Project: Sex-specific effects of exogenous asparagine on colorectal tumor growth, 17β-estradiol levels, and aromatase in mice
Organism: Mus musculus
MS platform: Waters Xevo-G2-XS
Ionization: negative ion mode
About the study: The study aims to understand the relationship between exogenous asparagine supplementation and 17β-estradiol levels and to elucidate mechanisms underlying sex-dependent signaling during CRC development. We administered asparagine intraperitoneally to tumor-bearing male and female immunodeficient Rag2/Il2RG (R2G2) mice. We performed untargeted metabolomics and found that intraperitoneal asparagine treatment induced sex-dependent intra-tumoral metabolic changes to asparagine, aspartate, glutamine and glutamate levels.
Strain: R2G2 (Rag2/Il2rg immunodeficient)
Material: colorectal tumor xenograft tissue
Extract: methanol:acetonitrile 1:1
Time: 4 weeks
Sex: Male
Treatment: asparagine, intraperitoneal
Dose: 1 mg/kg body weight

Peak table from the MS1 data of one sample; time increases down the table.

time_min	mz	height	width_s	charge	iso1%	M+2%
0.62	213.183	2.1e3	2	-	-	-
0.62	960.743	1.9e3	2	1	80	80
0.62	988.766	1.7e3	5	-	-	-
0.62	442.297	1.7e3	2	-	-	-
0.62	1030.780	1.5e3	2	-	-	-
0.63	165.054	4.6e3	2	-	-	-
0.63	733.511	4.6e3	3	-	-	-
0.63	1004.767	3.2e3	3	1	63	-
0.63	641.546	3.0e3	2	-	-	-
0.63	197.152	2.1e3	2	-	-	-
0.63	976.732	2.0e3	2	-	-	-
0.63	801.541	1.1e3	1	-	-	-
0.63	735.527	6.4e3	2	1	42	-
0.63	779.555	5.7e3	2	1	46	-
0.63	613.514	5.5e3	1	-	-	-
0.63	745.482	4.7e3	2	1	43	-
0.63	639.544	3.4e3	4	-	-	-
0.63	978.746	3.2e3	2	1	49	-
0.63	781.567	3.2e3	2	1	51	-
0.63	287.074	3.1e3	3	-	-	-
0.63	662.527	2.7e3	2	-	-	-
0.63	689.551	2.6e3	3	-	-	-
0.63	737.550	2.6e3	3	-	-	-
0.63	667.566	2.6e3	4	-	-	-
0.63	1006.784	2.6e3	2	1	55	-
0.63	187.022	1.5e3	5	-	-	-
0.63	250.152	1.2e3	3	-	-	-
0.63	142.005	1.1e3	3	-	-	-
0.64	455.277	6.3e3	1	-	-	-
0.64	199.132	5.7e3	2	-	-	-
0.64	665.351	5.5e3	3	1	42	-
0.64	481.039	4.8e3	2	-	-	-
0.64	840.740	4.1e3	3	1	71	-
0.64	952.867	4.0e3	3	1	61	-
0.64	950.850	3.9e3	2	1	63	-
0.64	611.502	3.6e3	2	-	-	-
0.64	664.549	2.1e3	3	-	-	-
0.64	645.255	1.8e3	2	-	-	-
0.64	397.227	1.6e3	5	-	-	-
0.64	235.131	1.5e3	4	-	-	-
0.64	687.333	1.5e3	2	-	-	-
0.64	981.766	1.3e3	2	-	-	-
0.64	1031.769	1.2e3	3	-	-	-
0.64	205.194	6.8e3	2	-	-	-
0.64	689.410	5.7e3	2	-	-	-
0.64	713.506	4.1e3	1	-	-	-
0.64	231.211	3.6e3	2	-	-	-
0.64	866.753	2.5e3	2	-	-	-
0.64	978.877	2.3e3	3	1	54	-
0.64	651.334	2.1e3	2	-	-	-
0.64	667.421	1.9e3	4	-	-	-
0.64	948.828	1.7e3	2	-	-	-
0.64	376.249	1.7e3	1	-	-	-
0.64	203.036	1.6e3	7	-	-	-
0.64	235.135	1.4e3	4	-	-	-
0.64	761.563	1.2e3	2	-	-	-
0.65	191.178	6.7e3	2	-	-	-
0.65	679.466	6.1e3	2	1	45	-
0.65	669.432	4.9e3	2	-	-	-
0.65	681.492	4.9e3	2	1	50	-
0.65	293.247	4.0e3	2	-	-	-
0.65	864.740	3.8e3	2	-	-	-
0.65	729.390	3.4e3	3	-	-	-
0.65	693.419	3.3e3	3	-	-	-
0.65	976.864	3.1e3	2	1	69	-
0.65	974.848	2.3e3	2	1	88	-
0.65	379.319	2.3e3	3	-	-	-
0.65	565.519	2.2e3	1	-	-	-
0.65	730.402	1.8e3	3	-	-	-
0.65	451.240	1.4e3	4	-	-	-
0.65	924.836	1.3e3	2	-	-	-
0.65	397.366	1.1e3	2	-	-	-
0.65	156.994	4.6e3	3	-	-	-
0.65	174.021	2.3e3	3	-	-	-
0.65	357.163	2.1e3	3	-	-	-
0.65	643.430	1.4e3	2	-	-	-
0.65	744.552	1.4e3	5	-	-	-
0.65	175.023	9.7e2	2	-	-	-
0.66	637.537	6.2e3	3	1	40	-
0.66	426.991	3.2e3	3	-	-	-
0.66	348.218	2.1e3	3	-	-	-
0.66	201.999	2.0e3	3	-	-	-
0.66	385.149	2.0e3	5	-	-	-
0.66	926.848	2.0e3	3	1	66	-
0.66	651.448	1.9e3	2	-	-	-
0.66	816.738	1.8e3	3	1	69	-
0.66	818.754	1.8e3	3	1	73	-
0.66	665.550	1.3e3	3	-	-	-
0.66	441.250	1.2e3	7	-	-	-
0.66	669.569	3.9e3	3	1	58	-
0.66	928.863	2.8e3	3	1	46	-
0.66	613.525	2.0e3	3	-	-	-
0.66	738.501	1.9e3	12	1	70	-
0.66	930.881	1.8e3	3	-	-	-
0.67	457.233	6.3e3	2	1	29	-
0.67	463.279	5.6e3	3	1	29	-
0.67	634.505	4.5e3	3	-	-	-
0.67	603.437	3.7e3	3	1	47	-
0.67	489.301	2.7e3	2	-	-	-
0.67	351.288	2.6e3	4	-	-	-
